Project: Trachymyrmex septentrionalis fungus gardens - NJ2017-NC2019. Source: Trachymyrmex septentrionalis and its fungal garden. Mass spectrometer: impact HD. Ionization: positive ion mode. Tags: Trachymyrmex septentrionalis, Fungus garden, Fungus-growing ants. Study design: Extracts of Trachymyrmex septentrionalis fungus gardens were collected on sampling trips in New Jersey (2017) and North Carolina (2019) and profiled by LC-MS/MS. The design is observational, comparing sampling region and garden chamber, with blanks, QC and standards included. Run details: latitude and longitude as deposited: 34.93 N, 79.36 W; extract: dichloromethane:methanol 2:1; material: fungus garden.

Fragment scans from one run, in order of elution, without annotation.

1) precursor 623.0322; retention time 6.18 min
{"m_z": [393.9640, 413.9710, 415.9673, 455.9818, 475.9893, 477.9852, 540.0045, 541.0057, 558.0156, 623.0314], "int": [222, 122, 131, 184, 220, 364, 926, 120, 291, 1000]}

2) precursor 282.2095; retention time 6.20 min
{"m_z": [134.0724, 135.0753, 170.0766, 210.1113, 211.1190, 212.1175, 282.2093], "int": [982, 85, 22, 132, 122, 27, 1000]}

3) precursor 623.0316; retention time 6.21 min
{"m_z": [331.9457, 393.9638, 413.9711, 415.9668, 455.9822, 475.9897, 477.9859, 540.0044, 558.0159, 623.0320], "int": [97, 204, 127, 105, 162, 213, 316, 877, 269, 1000]}

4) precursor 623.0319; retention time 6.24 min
{"m_z": [331.9447, 393.9648, 413.9702, 415.9672, 455.9822, 475.9900, 477.9861, 540.0042, 558.0146, 623.0327], "int": [99, 178, 116, 108, 194, 205, 341, 909, 310, 1000]}

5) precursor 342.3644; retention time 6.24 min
{"m_z": [62.0270, 85.0689, 95.0549, 283.2542, 322.3387, 324.3521, 325.3566, 326.3569, 340.3835, 342.3643], "int": [8, 7, 7, 7, 9, 224, 43, 9, 25, 1000]}

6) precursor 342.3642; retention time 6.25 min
{"m_z": [58.0307, 85.0706, 95.0548, 157.0831, 284.2869, 324.3526, 325.3573, 340.3458, 340.3795, 342.3640], "int": [14, 22, 8, 7, 6, 213, 51, 6, 24, 1000]}

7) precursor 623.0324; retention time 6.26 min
{"m_z": [331.9455, 393.9648, 413.9708, 415.9672, 455.9832, 475.9906, 477.9862, 540.0043, 558.0146, 623.0320], "int": [109, 189, 125, 122, 173, 215, 314, 833, 292, 1000]}

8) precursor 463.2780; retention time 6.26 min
{"m_z": [133.0773, 135.0935, 140.0475, 152.0494, 170.0602, 355.2162, 356.2208, 461.3187, 461.3579, 463.2784], "int": [33, 31, 24, 22, 48, 334, 110, 32, 24, 1000]}

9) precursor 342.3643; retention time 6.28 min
{"m_z": [62.0266, 71.0508, 81.0388, 85.0705, 95.0569, 324.3528, 325.3548, 326.3570, 340.3835, 342.3643], "int": [10, 9, 9, 14, 9, 259, 57, 9, 11, 1000]}

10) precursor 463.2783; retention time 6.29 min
{"m_z": [95.0564, 109.0736, 133.0766, 140.0466, 152.0478, 168.0444, 355.2164, 356.2222, 461.3114, 463.2773], "int": [36, 29, 40, 99, 28, 138, 375, 70, 38, 1000]}

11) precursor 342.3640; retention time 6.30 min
{"m_z": [58.0320, 69.0365, 83.0532, 85.0709, 284.2819, 324.3522, 325.3565, 340.3454, 340.3881, 342.3638], "int": [11, 6, 6, 9, 12, 268, 49, 8, 11, 1000]}

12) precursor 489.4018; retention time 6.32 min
{"m_z": [135.0935, 159.0955, 393.3452, 394.3486, 410.3723, 411.3580, 412.3600, 428.3802, 453.3784, 454.3802], "int": [124, 193, 511, 162, 480, 602, 183, 129, 1000, 363]}

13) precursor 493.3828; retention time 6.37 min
{"m_z": [240.2557, 268.2879, 296.3202, 411.3786, 435.4517, 451.3132, 454.3844, 491.3484, 491.4042, 493.3822], "int": [125, 178, 140, 89, 211, 84, 129, 346, 128, 1000]}

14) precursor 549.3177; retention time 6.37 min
{"m_z": [95.0569, 119.0230, 147.0207, 148.0254, 235.0795, 401.2225, 547.3627, 547.3906, 547.4344, 549.3162], "int": [19, 19, 593, 59, 15, 25, 43, 55, 22, 1000]}

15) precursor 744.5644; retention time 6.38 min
{"m_z": [184.0542, 257.2140, 260.2244, 272.2447, 275.2250, 292.2514, 382.2943, 385.2285, 546.4854, 741.5267], "int": [456, 342, 495, 1000, 492, 337, 382, 422, 420, 305]}

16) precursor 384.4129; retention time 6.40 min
{"m_z": [184.1877, 198.2055, 212.2205, 213.2240, 216.2161, 240.2547, 268.2894, 323.3216, 366.4020, 384.4126], "int": [49, 40, 1000, 172, 101, 57, 37, 34, 128, 731]}

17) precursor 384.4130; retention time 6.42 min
{"m_z": [156.1526, 184.1875, 212.2202, 213.2235, 216.2154, 240.2549, 268.2868, 366.4010, 367.4030, 384.4130], "int": [39, 40, 1000, 169, 71, 53, 37, 110, 31, 632]}

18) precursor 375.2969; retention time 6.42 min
{"m_z": [157.0792, 195.0970, 207.0997, 209.1158, 235.1343, 236.1386, 249.1502, 250.1561, 251.1635, 375.2974], "int": [363, 280, 169, 340, 433, 168, 597, 765, 519, 1000]}

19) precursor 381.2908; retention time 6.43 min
{"m_z": [95.0559, 97.0726, 109.0737, 123.0919, 212.2205, 213.2224, 216.2166, 363.3167, 366.4031, 379.2964], "int": [122, 68, 107, 60, 1000, 120, 103, 76, 168, 64]}

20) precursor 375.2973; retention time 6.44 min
{"m_z": [157.0786, 195.0987, 207.0985, 209.1167, 223.1311, 235.1327, 249.1510, 250.1572, 251.1650, 375.2967], "int": [341, 312, 222, 464, 347, 904, 854, 863, 292, 1000]}

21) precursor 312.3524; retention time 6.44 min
{"m_z": [71.0534, 83.0534, 95.0567, 97.0372, 107.0590, 109.0750, 256.2490, 257.2527, 310.3001, 312.3521], "int": [13, 13, 18, 13, 14, 17, 45, 12, 122, 1000]}

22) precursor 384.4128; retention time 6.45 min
{"m_z": [156.1511, 184.1855, 212.2202, 213.2236, 216.2156, 240.2534, 268.2873, 296.3203, 366.4007, 384.4126], "int": [35, 58, 1000, 131, 100, 42, 45, 47, 89, 698]}

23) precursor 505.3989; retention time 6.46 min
{"m_z": [123.0909, 133.0767, 381.3429, 409.3408, 410.3440, 427.3517, 428.3527, 465.3257, 503.3290, 503.4028], "int": [51, 56, 59, 235, 105, 461, 151, 63, 56, 1000]}

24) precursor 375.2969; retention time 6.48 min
{"m_z": [157.0796, 193.0825, 195.0993, 209.1141, 223.1309, 235.1318, 249.1496, 250.1569, 251.1644, 375.2968], "int": [264, 123, 233, 301, 168, 408, 476, 447, 369, 1000]}

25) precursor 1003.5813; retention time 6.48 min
{"m_z": [259.1560, 260.1584, 549.3165, 694.3745, 734.4315, 937.5819, 938.5859, 970.5833, 971.5894, 1003.5813], "int": [311, 185, 230, 155, 157, 344, 218, 586, 475, 1000]}

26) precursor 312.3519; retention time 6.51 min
{"m_z": [83.0563, 88.0450, 102.0630, 114.0648, 140.0836, 256.2495, 257.2550, 270.2649, 310.2993, 312.3516], "int": [19, 23, 25, 35, 28, 287, 45, 22, 127, 1000]}

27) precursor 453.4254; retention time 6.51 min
{"m_z": [83.0541, 95.0559, 97.0729, 109.0730, 121.0761, 133.0767, 135.0916, 173.1122, 421.3399, 451.3116], "int": [698, 1000, 628, 796, 677, 985, 881, 871, 600, 840]}

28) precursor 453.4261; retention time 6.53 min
{"m_z": [95.0559, 107.0571, 121.0747, 137.1085, 149.1118, 173.1115, 296.3163, 368.3433, 421.3352, 451.3133], "int": [591, 447, 737, 458, 519, 733, 595, 854, 534, 1000]}

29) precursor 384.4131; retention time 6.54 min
{"m_z": [149.1106, 173.1131, 184.1864, 212.2204, 213.2247, 216.2165, 240.2529, 354.3654, 366.4024, 384.4127], "int": [64, 56, 62, 1000, 197, 104, 62, 226, 154, 879]}

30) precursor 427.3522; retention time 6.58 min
{"m_z": [95.0563, 121.0754, 133.0770, 135.0922, 145.0786, 147.0943, 159.0953, 241.1801, 381.3428, 427.3497], "int": [538, 559, 596, 526, 1000, 817, 748, 501, 825, 561]}

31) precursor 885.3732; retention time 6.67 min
{"m_z": [119.0597, 441.3687, 515.2407, 575.2637, 576.2670, 689.2396, 767.2957, 807.3248, 883.5910, 885.3715], "int": [425, 400, 284, 1000, 289, 239, 353, 277, 235, 726]}

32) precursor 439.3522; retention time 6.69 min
{"m_z": [121.0749, 135.0934, 137.1086, 149.0736, 189.1451, 191.1613, 233.1751, 287.2250, 301.2052, 439.3523], "int": [46, 52, 51, 84, 53, 53, 60, 91, 46, 1000]}

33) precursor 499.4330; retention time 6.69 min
{"m_z": [121.0752, 135.0928, 191.1607, 209.1729, 237.2065, 240.2537, 268.2867, 296.3197, 496.5421, 497.5447], "int": [162, 217, 220, 168, 187, 245, 445, 267, 1000, 518]}

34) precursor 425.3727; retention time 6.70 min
{"m_z": [95.0565, 109.0736, 121.0749, 133.0768, 135.0928, 149.1101, 163.1264, 189.1451, 203.1617, 205.1778], "int": [780, 988, 885, 708, 1000, 688, 717, 876, 690, 680]}

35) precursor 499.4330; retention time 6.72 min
{"m_z": [135.0926, 240.2527, 268.2871, 269.2889, 296.3194, 297.3239, 478.5323, 496.3010, 496.5421, 497.5455], "int": [108, 244, 492, 123, 277, 86, 139, 157, 1000, 586]}

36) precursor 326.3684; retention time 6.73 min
{"m_z": [85.0714, 88.0452, 102.0651, 116.0820, 144.1143, 284.2829, 284.3154, 285.2854, 324.3152, 326.3675], "int": [81, 36, 46, 79, 54, 501, 121, 96, 114, 1000]}

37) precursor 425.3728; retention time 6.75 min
{"m_z": [109.0738, 121.0750, 178.9811, 194.9775, 196.9937, 198.9723, 212.9906, 214.9692, 228.9858, 265.0606], "int": [688, 589, 1000, 725, 813, 664, 883, 912, 974, 573]}

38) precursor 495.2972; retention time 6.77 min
{"m_z": [240.2537, 268.2870, 269.2899, 272.2817, 296.3197, 297.3206, 435.4543, 436.4531, 478.5312, 495.2966], "int": [100, 157, 32, 19, 88, 17, 45, 21, 51, 1000]}

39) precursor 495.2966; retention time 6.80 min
{"m_z": [240.2540, 268.2871, 269.2909, 272.2810, 296.3206, 297.3226, 435.4514, 436.4541, 478.5306, 495.2969], "int": [96, 167, 31, 17, 100, 23, 46, 17, 53, 1000]}

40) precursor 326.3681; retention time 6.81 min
{"m_z": [71.0534, 83.0541, 85.0697, 86.0639, 145.0788, 282.3030, 284.2816, 284.3183, 324.3163, 326.3697], "int": [50, 22, 65, 27, 23, 22, 136, 53, 583, 1000]}

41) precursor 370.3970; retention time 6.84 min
{"m_z": [58.0322, 97.0719, 312.3160, 313.3180, 352.3850, 353.3891, 354.3957, 368.3804, 368.4148, 370.3969], "int": [6, 14, 17, 7, 240, 60, 8, 13, 23, 1000]}

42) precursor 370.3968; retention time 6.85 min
{"m_z": [58.0332, 62.0269, 83.0544, 85.0710, 352.3857, 353.3884, 354.3903, 368.3841, 368.4167, 370.3964], "int": [6, 6, 7, 8, 200, 69, 7, 6, 17, 1000]}

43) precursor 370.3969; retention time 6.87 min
{"m_z": [58.0323, 71.0540, 85.0706, 97.0714, 338.3701, 352.3852, 353.3900, 354.3906, 368.4172, 370.3969], "int": [6, 6, 7, 9, 6, 236, 55, 7, 15, 1000]}

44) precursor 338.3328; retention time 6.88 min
{"m_z": [83.0547, 85.0720, 95.0560, 100.0466, 102.0633, 135.0907, 139.0878, 284.2826, 285.2868, 338.3336], "int": [181, 98, 101, 84, 77, 82, 78, 1000, 99, 323]}

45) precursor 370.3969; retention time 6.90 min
{"m_z": [85.0709, 300.2787, 352.3847, 353.3889, 354.3887, 368.3817, 368.4203, 370.3966], "int": [10, 6, 230, 54, 7, 9, 5, 1000]}

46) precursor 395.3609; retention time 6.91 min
{"m_z": [95.0563, 105.0418, 131.0611, 133.0767, 145.0784, 147.0942, 157.0789, 159.0956, 173.1125, 395.3602], "int": [328, 291, 315, 493, 1000, 514, 291, 824, 311, 702]}

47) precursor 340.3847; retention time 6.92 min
{"m_z": [71.0525, 85.0697, 88.0465, 107.0584, 284.2832, 284.3178, 285.2855, 338.3335, 340.3845], "int": [9, 10, 6, 5, 97, 12, 20, 31, 1000]}

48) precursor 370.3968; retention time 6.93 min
{"m_z": [85.0707, 97.0723, 300.2769, 325.3531, 352.3852, 353.3880, 354.3889, 368.3800, 368.4186, 370.3963], "int": [9, 6, 6, 7, 195, 62, 7, 9, 7, 1000]}

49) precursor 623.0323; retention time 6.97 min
{"m_z": [312.3158, 393.9641, 413.9705, 415.9664, 455.9832, 475.9904, 477.9858, 540.0042, 558.0154, 623.0314], "int": [108, 189, 123, 122, 161, 162, 308, 869, 253, 1000]}

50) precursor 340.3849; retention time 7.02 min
{"m_z": [71.0523, 85.0707, 88.0444, 256.2468, 338.3324, 340.3843], "int": [6, 13, 5, 5, 186, 1000]}

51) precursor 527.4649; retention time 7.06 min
{"m_z": [121.0754, 135.0932, 149.1096, 163.1270, 219.1943, 237.2063, 268.2876, 296.3209, 524.5745, 525.5772], "int": [171, 245, 198, 207, 372, 592, 376, 409, 1000, 530]}

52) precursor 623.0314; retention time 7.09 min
{"m_z": [331.9441, 393.9638, 413.9698, 415.9664, 455.9825, 475.9892, 477.9850, 540.0038, 558.0147, 623.0309], "int": [101, 189, 134, 121, 178, 203, 391, 891, 321, 1000]}

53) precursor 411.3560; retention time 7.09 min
{"m_z": [95.0561, 135.0930, 156.1528, 159.0951, 212.2207, 240.2535, 296.3208, 394.4331, 409.3426, 411.3574], "int": [224, 212, 635, 291, 933, 1000, 436, 333, 496, 497]}

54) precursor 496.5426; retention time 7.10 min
{"m_z": [240.2531, 241.2574, 268.2870, 269.2895, 272.2838, 296.3198, 297.3224, 478.5294, 494.5629, 496.5421], "int": [194, 40, 357, 65, 42, 202, 49, 106, 766, 1000]}

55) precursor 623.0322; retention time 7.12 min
{"m_z": [331.9456, 393.9638, 413.9703, 415.9655, 455.9823, 475.9900, 477.9857, 540.0045, 558.0142, 623.0325], "int": [97, 165, 126, 124, 170, 198, 320, 886, 265, 1000]}

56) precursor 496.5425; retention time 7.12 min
{"m_z": [240.2543, 241.2561, 268.2870, 269.2906, 272.2831, 296.3196, 297.3245, 478.5311, 494.5629, 496.5424], "int": [225, 37, 361, 83, 39, 247, 45, 94, 758, 1000]}

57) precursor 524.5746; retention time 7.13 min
{"m_z": [268.2870, 269.2905, 272.2831, 296.3200, 297.3238, 300.3153, 506.5641, 507.5688, 522.5585, 524.5748], "int": [339, 65, 47, 337, 74, 36, 98, 36, 54, 1000]}

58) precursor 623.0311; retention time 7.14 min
{"m_z": [393.9649, 413.9716, 415.9676, 455.9823, 475.9897, 477.9852, 540.0034, 541.0049, 558.0148, 623.0314], "int": [188, 134, 121, 168, 208, 342, 916, 103, 260, 1000]}

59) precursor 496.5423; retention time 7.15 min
{"m_z": [240.2536, 241.2569, 268.2869, 269.2899, 272.2822, 296.3203, 478.5320, 479.5335, 494.5628, 496.5427], "int": [216, 45, 354, 85, 52, 197, 98, 51, 896, 1000]}

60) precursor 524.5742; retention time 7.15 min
{"m_z": [268.2873, 269.2896, 272.2825, 296.3203, 297.3237, 300.3148, 506.5623, 507.5652, 522.5584, 524.5737], "int": [317, 64, 36, 351, 79, 30, 90, 40, 44, 1000]}
